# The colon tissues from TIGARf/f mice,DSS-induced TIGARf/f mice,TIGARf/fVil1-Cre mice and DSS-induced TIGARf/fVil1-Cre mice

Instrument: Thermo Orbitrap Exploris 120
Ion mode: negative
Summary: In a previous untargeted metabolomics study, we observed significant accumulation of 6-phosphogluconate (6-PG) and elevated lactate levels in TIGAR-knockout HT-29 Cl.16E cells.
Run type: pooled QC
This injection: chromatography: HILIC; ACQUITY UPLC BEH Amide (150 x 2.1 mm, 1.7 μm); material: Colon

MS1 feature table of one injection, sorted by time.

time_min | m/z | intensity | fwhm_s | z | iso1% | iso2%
5.80 | 149.034 | 4.6e4 | 8 | - | - | -
5.80 | 111.031 | 4.5e4 | 5 | - | - | -
5.80 | 110.036 | 4.4e4 | 8 | - | - | -
5.80 | 121.039 | 3.4e4 | 6 | - | - | -
5.80 | 131.024 | 3.4e4 | 7 | - | - | -
5.81 | 112.052 | 7.4e4 | 11 | - | - | -
5.81 | 128.072 | 6.5e4 | 2 | - | - | -
5.82 | 100.004 | 9.2e4 | 6 | - | - | -
5.82 | 118.993 | 5.4e4 | 13 | - | - | -
5.82 | 139.026 | 4.3e4 | 2 | - | - | -
5.82 | 141.009 | 7.8e4 | 4 | - | - | -
5.82 | 125.900 | 3.2e4 | 14 | - | - | -
5.82 | 110.025 | 3.2e4 | 3 | - | - | -
5.83 | 95.025 | 4.6e4 | 8 | - | - | -
5.84 | 119.947 | 7.0e4 | 3 | - | - | -
5.86 | 143.021 | 1.0e5 | 4 | - | - | -
5.86 | 123.902 | 7.0e4 | 4 | - | - | -
5.86 | 72.993 | 7.0e4 | 2 | - | - | -
5.87 | 143.991 | 8.3e4 | 10 | - | - | -
5.87 | 103.040 | 7.7e4 | 9 | - | - | -
5.87 | 109.016 | 9.4e4 | 5 | - | - | -
5.87 | 141.010 | 8.7e4 | 3 | - | - | -
5.87 | 95.025 | 4.3e4 | 8 | - | - | -
5.87 | 91.030 | 3.5e4 | 15 | - | - | -
5.88 | 127.001 | 1.5e5 | 7 | - | - | -
5.88 | 116.929 | 9.2e4 | 1 | - | - | -
5.88 | 94.981 | 8.0e4 | 5 | - | - | -
5.88 | 118.993 | 4.3e4 | 7 | - | - | -
5.88 | 101.024 | 1.1e5 | 6 | - | - | -
5.88 | 158.939 | 1.1e5 | 21 | - | - | -
5.89 | 105.019 | 4.6e4 | 9 | - | - | -
5.89 | 110.025 | 4.1e4 | 9 | - | - | -
5.89 | 115.040 | 4.0e4 | 4 | - | - | -
5.89 | 116.972 | 3.4e4 | 6 | - | - | -
5.89 | 129.019 | 9.1e4 | 5 | 1 | 7 | -
5.89 | 84.991 | 8.8e4 | 2 | - | - | -
5.91 | 73.030 | 1.1e5 | 2 | - | - | -
5.91 | 121.016 | 9.9e4 | 5 | - | - | -
5.91 | 71.014 | 6.5e4 | 3 | - | - | -
5.91 | 132.030 | 4.8e4 | 1 | 1 | 12 | -
5.91 | 125.043 | 4.4e4 | 2 | - | - | -
5.92 | 116.929 | 9.2e4 | 2 | - | - | -
5.92 | 116.072 | 8.2e4 | 4 | - | - | -
5.92 | 129.019 | 8.1e4 | 3 | - | - | -
5.92 | 102.020 | 4.4e4 | 3 | - | - | -
5.93 | 74.025 | 3.8e4 | 24 | - | - | -
5.94 | 79.018 | 4.5e4 | 2 | - | - | -
5.95 | 112.015 | 9.5e4 | 3 | - | - | -
5.95 | 132.868 | 9.4e4 | 17 | - | - | -
5.95 | 124.002 | 8.2e4 | 2 | - | - | -
5.96 | 80.002 | 1.4e5 | 6 | - | - | -
5.96 | 116.929 | 9.5e4 | 5 | - | - | -
5.96 | 115.040 | 3.6e4 | 35 | - | - | -
5.96 | 101.025 | 8.5e4 | 3 | - | - | -
5.96 | 116.972 | 3.8e4 | 6 | - | - | -
5.96 | 126.905 | 3.4e4 | 13 | - | - | -
5.96 | 146.959 | 3.3e4 | 9 | - | - | -
5.97 | 112.052 | 6.5e4 | 3 | - | - | -
5.97 | 93.009 | 6.2e4 | 5 | - | - | -
5.97 | 96.020 | 2.4e5 | 1 | - | - | -
5.98 | 119.947 | 7.9e4 | 10 | - | - | -
5.98 | 71.014 | 6.4e4 | 2 | - | - | -
5.98 | 123.902 | 6.1e4 | 4 | - | - | -
5.99 | 132.868 | 1.1e5 | 3 | - | - | -
5.99 | 72.993 | 1.1e5 | 9 | - | - | -
5.99 | 134.865 | 8.1e4 | 13 | - | - | -
5.99 | 118.993 | 3.8e4 | 3 | - | - | -
5.99 | 136.863 | 3.4e4 | 13 | - | - | -
6.00 | 116.035 | 5.1e4 | 4 | - | - | -
6.00 | 79.018 | 4.7e4 | 5 | - | - | -
6.00 | 112.988 | 4.3e4 | 9 | - | - | -
6.00 | 157.971 | 3.9e4 | 8 | - | - | -
6.00 | 147.963 | 3.2e4 | 12 | - | - | -
6.01 | 139.051 | 1.7e5 | 2 | 1 | 7 | -
6.01 | 83.025 | 1.6e5 | 3 | - | - | -
6.01 | 84.991 | 1.5e5 | 4 | - | - | -
6.01 | 111.020 | 1.3e5 | 9 | - | - | -
6.01 | 75.009 | 1.2e5 | 8 | - | - | -
6.02 | 98.025 | 1.4e5 | 4 | - | - | -
6.02 | 71.014 | 7.2e4 | 11 | - | - | -
6.02 | 110.025 | 4.7e4 | 3 | - | - | -
6.02 | 129.019 | 1.3e5 | 3 | - | - | -
6.02 | 112.923 | 1.1e5 | 7 | - | - | -
6.02 | 86.025 | 4.1e4 | 21 | - | - | -
6.03 | 84.991 | 1.8e5 | 2 | - | - | -
6.03 | 122.035 | 4.5e4 | 4 | - | - | -
6.04 | 113.024 | 4.5e4 | 9 | - | - | -
6.04 | 99.006 | 1.3e5 | 7 | - | - | -
6.04 | 119.023 | 8.6e4 | 4 | - | - | -
6.05 | 80.002 | 2.9e5 | 4 | 1 | 3 | 25
6.05 | 117.021 | 1.7e5 | 5 | 1 | 9 | -
6.05 | 127.997 | 1.7e5 | 4 | - | - | -
6.05 | 136.027 | 1.4e5 | 7 | - | - | -
6.05 | 120.021 | 9.4e4 | 14 | - | - | -
6.05 | 112.999 | 8.8e4 | 8 | - | - | -
6.05 | 116.972 | 8.1e4 | 8 | - | - | -
6.05 | 106.029 | 8.0e4 | 5 | - | - | -
6.05 | 107.024 | 6.5e4 | 6 | - | - | -
6.05 | 147.018 | 6.4e4 | 7 | - | - | -
6.05 | 158.939 | 6.0e4 | 3 | - | - | -
